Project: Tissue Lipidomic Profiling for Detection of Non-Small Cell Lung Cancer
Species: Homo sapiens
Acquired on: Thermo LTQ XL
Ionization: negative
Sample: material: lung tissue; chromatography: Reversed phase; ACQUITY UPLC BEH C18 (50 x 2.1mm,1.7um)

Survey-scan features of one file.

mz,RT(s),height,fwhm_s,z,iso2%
854.589,238,5.1e4,33,-,-
804.517,238,4.2e4,15,-,-
574.450,240,8.5e4,14,-,-
210.847,240,5.2e4,43,-,-
843.517,241,5.4e5,16,1,-
763.559,241,2.7e5,18,1,13
249.977,241,9.5e4,6,-,-
235.925,241,6.8e4,7,-,-
869.573,241,6.0e4,20,-,-
678.470,241,4.3e4,13,-,-
179.859,241,4.1e4,36,-,-
839.463,241,3.8e4,14,-,-
931.532,241,3.8e4,12,-,-
219.008,241,3.6e4,18,-,-
789.143,242,4.6e4,12,-,-
523.362,242,4.2e4,9,-,-
760.491,242,3.6e4,15,-,-
157.086,242,3.3e4,21,-,-
742.502,242,2.9e4,7,-,-
163.050,242,2.8e4,7,-,-
124.998,243,5.7e5,11,-,-
652.455,243,2.6e5,13,1,-
886.580,243,1.7e5,20,1,-
830.494,243,1.5e5,21,-,-
731.533,243,1.2e5,13,-,-
805.484,243,1.1e5,21,-,-
905.475,243,4.9e4,19,1,-
325.217,243,4.5e4,21,-,-
182.855,243,3.9e4,30,-,-
809.552,243,3.7e4,31,-,-
648.913,243,3.4e4,39,-,-
211.849,243,2.9e4,28,-,-
870.584,244,1.9e5,20,1,-
840.538,244,1.1e5,11,1,-
775.531,244,7.4e4,19,-,-
731.486,244,6.2e4,18,-,-
922.558,244,5.2e4,11,1,-
194.019,244,4.1e4,56,-,-
213.988,244,4.1e4,68,-,-
811.472,244,3.1e4,7,-,-
869.532,245,2.4e5,14,1,-
180.004,245,4.4e4,74,-,-
887.449,245,3.8e4,8,-,-
143.034,245,3.0e4,27,-,-
691.454,247,2.1e5,11,1,-
903.461,247,1.8e5,13,2,-
848.591,247,5.2e4,20,-,-
768.518,247,3.4e4,11,-,-
752.522,247,3.3e4,22,-,-
618.476,248,1.9e5,13,1,-
758.533,248,1.0e5,15,1,-
735.529,248,6.9e4,11,-,-
185.081,248,4.5e4,83,-,-
804.538,248,4.1e4,7,-,-
171.030,248,3.2e4,19,-,-
774.526,249,1.5e5,24,-,-
868.569,249,1.2e5,62,-,-
866.554,249,4.2e4,31,-,-
163.907,249,4.1e4,53,-,-
803.526,249,4.0e4,19,-,-
299.026,249,3.6e4,43,-,-
854.553,249,3.5e4,33,-,-
149.982,249,2.8e4,14,-,-
708.459,249,2.8e4,11,-,-
784.489,250,8.6e4,11,1,-
1137.689,250,6.1e4,12,1,-
506.334,250,4.8e4,46,-,-
468.135,250,4.0e4,45,-,-
150.990,250,3.5e4,37,-,-
866.514,250,3.0e4,19,-,-
149.045,250,3.0e4,13,-,-
127.013,250,3.0e4,32,-,-
758.504,251,9.8e4,26,-,-
734.474,251,7.4e4,8,1,-
767.539,251,6.3e4,11,-,-
144.055,251,5.3e4,135,-,-
785.550,251,4.6e4,19,-,-
255.232,251,4.4e4,32,-,-
855.502,252,4.3e5,15,1,-
761.544,252,1.9e5,12,1,-
557.456,252,9.1e4,42,1,-
191.106,252,6.0e4,149,-,-
729.394,252,5.0e4,19,2,-
155.035,252,3.7e4,19,-,-
813.521,252,3.7e4,18,-,-
136.998,254,2.0e5,11,-,-
887.504,254,7.9e4,14,1,-
666.449,254,6.9e4,11,-,-
1040.636,254,3.9e4,11,-,-
159.001,254,3.5e4,14,-,-
117.054,254,3.3e4,40,-,-
199.096,254,3.1e4,27,-,-
221.030,254,2.8e4,16,-,-
717.470,255,4.2e5,22,-,-
782.532,255,2.8e5,60,1,-
732.516,255,4.6e4,12,-,-
792.550,255,4.4e4,20,-,-
730.466,255,4.0e4,13,-,-
227.128,255,3.4e4,21,-,-
311.222,255,3.3e4,19,-,-
311.201,255,3.1e4,73,-,-
140.024,255,2.9e4,13,-,-
170.035,255,2.8e4,24,-,-
887.648,256,1.3e5,19,1,21
564.402,256,1.1e5,14,1,-
369.336,256,9.9e4,11,1,-
460.329,256,5.3e4,15,-,-
834.509,256,5.1e4,13,-,-
177.018,256,3.1e4,12,-,-
143.035,256,2.9e4,6,-,-
784.546,257,9.2e4,18,-,-
892.531,257,7.6e4,7,-,-
871.653,257,7.2e4,18,1,-
810.563,257,5.5e4,20,-,-
125.899,257,4.3e4,27,-,-
172.050,257,3.6e4,68,-,-
481.331,257,3.1e4,18,-,-
780.481,258,2.1e5,11,1,-
917.537,258,1.1e5,12,1,-
728.893,258,6.7e4,15,-,-
169.086,258,6.3e4,149,-,-
869.638,258,5.6e4,16,-,-
152.034,258,3.5e4,121,-,-
898.559,260,3.8e5,9,1,18
757.501,260,2.5e5,28,-,-
860.526,260,9.7e4,15,-,-
133.039,260,5.7e4,73,-,-
131.070,260,4.7e4,99,-,-
1146.048,260,4.5e4,12,2,-
919.442,260,3.2e4,9,-,-
444.360,261,7.1e4,12,-,-
827.556,261,6.9e4,16,-,-
908.580,261,4.3e4,9,-,-
600.499,261,3.6e4,21,-,-
193.086,261,3.2e4,36,-,-
215.993,261,3.2e4,27,-,-
132.866,262,3.2e5,14,-,-
714.507,262,7.4e4,15,-,-
807.500,262,7.1e4,21,-,-
432.360,262,3.9e4,22,-,-
154.013,262,3.0e4,24,-,-
884.566,262,2.9e4,8,-,-
845.533,263,4.4e5,20,1,26
760.488,263,2.8e5,22,1,-
787.521,263,1.8e5,11,1,-
718.473,263,1.6e5,25,-,-
604.460,263,5.4e4,13,-,-
810.528,263,5.4e4,7,-,-
709.504,263,5.2e4,8,-,-
516.417,263,5.0e4,14,-,-
931.533,263,4.3e4,12,-,-
150.018,263,3.2e4,18,-,-
526.446,264,2.0e5,13,1,-
659.511,264,1.9e5,14,1,-
1058.162,264,1.2e5,6,2,-
594.434,264,1.0e5,11,1,-
721.899,265,1.9e5,9,-,-
1123.549,265,4.3e4,13,-,-
106.039,265,3.4e4,80,-,-
1167.698,267,2.9e5,13,1,27
869.533,267,2.6e5,15,-,-
901.543,267,9.5e4,12,1,-
149.023,267,4.6e4,69,-,-
790.484,267,3.9e4,11,-,-
285.206,267,3.6e4,18,-,-
115.002,267,3.2e4,14,-,-
109.998,267,3.2e4,35,-,-
183.065,267,3.1e4,9,-,-
720.896,268,5.5e5,14,2,-
878.584,268,1.4e5,8,1,-
899.526,268,7.8e4,12,1,-
481.331,268,3.2e4,7,-,-
693.470,269,1.2e5,14,1,-
1189.755,269,1.2e5,8,1,-
741.525,269,4.7e4,7,-,-
759.506,269,3.1e4,22,-,-
620.450,270,3.6e5,6,1,-
542.433,270,1.4e5,7,-,-
569.452,270,1.2e5,9,-,-
249.977,270,1.1e5,8,-,-
741.901,270,9.1e4,9,2,-
235.925,270,8.5e4,7,-,-
543.437,270,8.0e4,8,-,-
1071.172,270,7.8e4,5,2,-
710.476,270,6.7e4,19,-,-
722.401,270,5.6e4,19,-,-
742.538,270,5.0e4,16,-,-
808.515,270,4.5e4,12,-,-
163.039,270,4.0e4,41,-,-
145.085,270,3.9e4,39,-,-
173.117,271,4.4e4,52,-,-
219.008,271,3.9e4,11,-,-
151.039,271,3.4e4,102,-,-
736.522,271,3.1e4,9,-,-
325.217,271,2.8e4,8,-,-
172.025,271,2.8e4,6,-,-
685.526,273,2.3e5,11,1,-
813.537,273,1.4e5,12,1,-
213.988,273,4.8e4,23,-,-
133.998,274,5.4e5,11,-,-
737.494,274,1.9e5,18,-,-
141.019,274,8.8e4,19,-,-
745.432,274,6.3e4,8,-,-
112.002,274,5.3e4,22,-,-
769.428,274,5.1e4,9,-,-
140.024,274,4.0e4,16,-,-
570.455,274,4.0e4,9,-,-
204.999,274,3.9e4,49,-,-
193.014,274,3.1e4,8,-,-
810.505,275,2.9e5,9,1,18
915.597,275,1.2e5,8,1,-
735.521,275,5.7e4,11,-,-
722.544,275,3.9e4,11,-,-
112.998,275,3.3e4,7,-,-
756.481,276,2.4e5,21,-,-
904.599,276,1.2e5,13,1,-
131.033,276,6.9e4,12,-,-
423.326,276,6.7e4,48,-,-
812.544,276,6.4e4,5,-,-
338.197,276,5.3e4,35,-,-
163.002,276,5.2e4,101,-,-
889.663,276,4.8e4,20,-,-
159.001,276,4.0e4,9,-,-
127.038,276,3.4e4,11,-,-
230.031,276,3.3e4,36,-,-
157.085,276,3.2e4,33,-,-
127.997,276,3.0e4,31,-,-
961.603,277,5.6e4,8,-,-
688.490,277,5.2e4,9,-,-
784.544,277,4.5e4,7,-,-
144.065,277,3.8e4,36,-,-
381.279,277,3.7e4,12,-,-
1192.772,277,3.6e4,7,-,-
297.243,277,3.5e4,35,-,-
638.475,278,2.0e5,14,-,-
969.610,278,5.8e4,8,-,-
458.420,278,4.5e4,26,-,-
109.998,278,4.0e4,15,-,-
792.543,278,3.9e4,15,-,-
132.055,278,3.8e4,7,-,-
285.206,278,3.3e4,8,-,-
156.055,278,3.2e4,38,-,-
201.112,280,4.7e4,126,-,-
303.232,280,4.0e4,11,-,-
736.491,281,4.0e5,19,-,-
900.573,281,8.6e4,12,-,-
1191.767,281,7.4e4,19,-,-
827.555,281,6.3e4,13,-,-
757.484,281,5.8e4,9,-,-
143.070,281,4.8e4,18,-,-
228.063,281,3.7e4,9,-,-
152.034,281,3.5e4,8,-,-
138.008,281,3.5e4,6,-,-
884.579,282,1.1e5,12,-,-
786.529,282,9.6e4,15,-,-
840.506,282,6.5e4,11,-,-
813.488,282,5.2e4,22,-,-
123.018,282,4.2e4,11,-,-
125.023,282,3.6e4,95,-,-
100.837,282,3.3e4,9,-,-
281.248,282,3.1e4,19,-,-
783.500,283,1.1e5,14,-,-
128.078,283,4.1e4,6,-,-
548.407,283,4.0e4,7,-,-
127.967,283,3.9e4,12,-,-
299.026,283,3.9e4,16,-,-
128.081,283,3.8e4,5,-,-
196.043,283,3.6e4,12,-,-
148.050,283,3.0e4,13,-,-
818.553,284,1.4e5,8,1,-
224.027,284,1.3e5,9,-,-
132.866,284,1.1e5,6,-,-
315.075,284,8.5e4,9,-,-
182.018,284,6.7e4,7,-,-
834.564,284,6.3e4,12,-,-
173.008,284,4.5e4,11,-,-
215.128,284,3.5e4,8,-,-
143.034,284,3.3e4,7,-,-
165.039,285,5.2e5,8,-,-
149.008,285,2.1e5,7,-,-
240.058,285,1.7e5,8,-,-
241.056,285,1.7e5,8,-,-
297.046,285,1.1e5,8,-,-
714.507,285,8.7e4,9,-,-
698.909,285,7.6e4,11,-,-
166.039,285,5.6e4,8,-,-
130.049,285,4.4e4,12,-,-
127.969,285,4.0e4,9,-,-
764.557,285,3.4e4,12,-,-
314.077,287,1.5e5,7,-,-
204.988,287,5.5e4,29,-,-
234.015,287,5.5e4,18,-,-
130.039,287,5.0e4,5,-,-
733.548,287,3.8e4,5,-,-
125.899,287,3.4e4,6,-,-
167.036,287,3.3e4,6,-,-
387.096,287,3.1e4,6,-,-
134.864,288,3.1e5,7,-,-
235.925,288,1.9e5,4,-,-
224.802,288,1.9e5,5,-,-
136.861,288,1.5e5,5,-,-
226.800,288,1.4e5,5,-,-
839.503,288,9.9e4,14,-,-
176.993,288,8.1e4,6,-,-
870.430,288,7.2e4,6,-,-
149.023,288,4.4e4,7,-,-
901.579,288,3.6e4,9,-,-
209.009,289,5.2e4,18,-,-
158.977,289,4.2e4,82,-,-
160.014,290,1.6e5,5,-,-
161.009,290,1.5e5,5,-,-
872.445,290,1.4e5,3,-,-
710.474,290,1.2e5,5,-,-
126.903,291,4.1e5,3,-,-
136.998,291,3.8e5,7,-,-
946.396,291,1.7e5,3,-,-
588.464,292,3.8e5,3,-,-
128.966,294,3.5e5,25,-,-
707.484,295,5.7e5,11,1,-
782.531,295,4.3e5,11,-,-
193.132,295,4.1e5,6,-,-
115.919,295,3.8e5,14,-,-
203.020,295,3.1e5,23,-,-
214.632,296,4.4e5,10,-,-
817.501,296,3.9e5,14,-,-
764.520,296,3.5e5,13,-,-
195.050,296,2.7e5,15,-,-
179.008,296,2.5e5,16,-,-
195.040,296,2.2e5,165,-,-
152.993,297,4.8e5,8,-,-
949.398,297,4.1e5,9,-,-
705.470,297,4.1e5,14,-,-
895.534,298,5.4e5,7,1,-
788.519,298,3.6e5,13,-,-
188.009,300,3.5e5,6,-,-
164.993,300,2.9e5,42,-,-
220.885,300,2.5e5,7,-,-
221.136,300,2.2e5,6,-,-
873.562,302,3.1e5,6,-,-
185.009,303,3.9e5,32,-,-
192.022,303,2.5e5,12,-,-
818.532,304,4.3e5,7,-,-
136.014,304,2.7e5,30,-,-
212.020,304,2.0e5,36,-,-
871.442,304,1.5e5,7,-,-
176.009,305,2.2e5,24,-,-
222.015,305,1.7e5,18,-,-
161.044,305,1.5e5,59,-,-
101.062,305,1.1e5,6,-,-
586.329,306,3.1e5,18,-,-
160.014,306,2.1e5,26,-,-
213.004,306,1.5e5,19,-,-
111.007,306,1.3e5,9,-,-
237.025,306,1.3e5,6,-,-
767.542,306,1.3e5,10,-,-
204.004,306,1.2e5,18,-,-
111.018,306,9.9e4,22,-,-
162.018,307,2.8e5,148,-,-
147.001,307,8.9e4,13,-,-
211.036,307,8.9e4,20,-,-
132.866,308,2.4e5,12,-,-
106.003,308,1.1e5,12,-,-
946.387,308,9.8e4,15,-,-
192.377,308,7.8e4,7,-,-
785.533,310,2.9e5,8,1,-
947.382,310,2.7e5,7,1,-
165.039,310,1.0e5,15,-,-
249.977,310,7.8e4,24,-,-
146.034,310,7.2e4,8,-,-
136.998,311,4.8e5,23,-,-
867.538,311,4.0e5,14,1,22
869.427,311,2.1e5,10,1,-
161.009,311,2.0e5,29,-,-
187.096,311,1.4e5,40,-,-
155.008,311,1.2e5,24,-,-
897.366,311,1.2e5,13,-,-
723.496,311,1.1e5,6,-,-
944.383,311,1.0e5,9,-,-
228.015,311,8.2e4,8,-,-
941.382,311,7.4e4,9,-,-
169.998,311,6.8e4,7,-,-
837.488,311,5.6e4,9,-,-
566.478,311,5.5e4,7,-,-
207.004,311,5.5e4,11,-,-
139.002,311,3.5e4,16,-,-
812.544,312,3.5e5,14,1,11
945.383,312,1.6e5,8,-,-
176.993,312,1.2e5,34,-,-
313.078,312,1.0e5,17,-,-
185.946,312,9.2e4,5,-,-
188.941,312,7.5e4,9,-,-
182.018,312,6.5e4,28,-,-
897.540,312,6.5e4,8,-,-
213.988,312,5.2e4,8,-,-
943.386,312,4.4e4,7,-,-
894.367,313,8.5e4,9,-,-
927.518,313,8.1e4,9,-,-
171.019,313,6.9e4,32,-,-
130.049,313,5.0e4,27,-,-
271.227,313,4.7e4,27,-,-
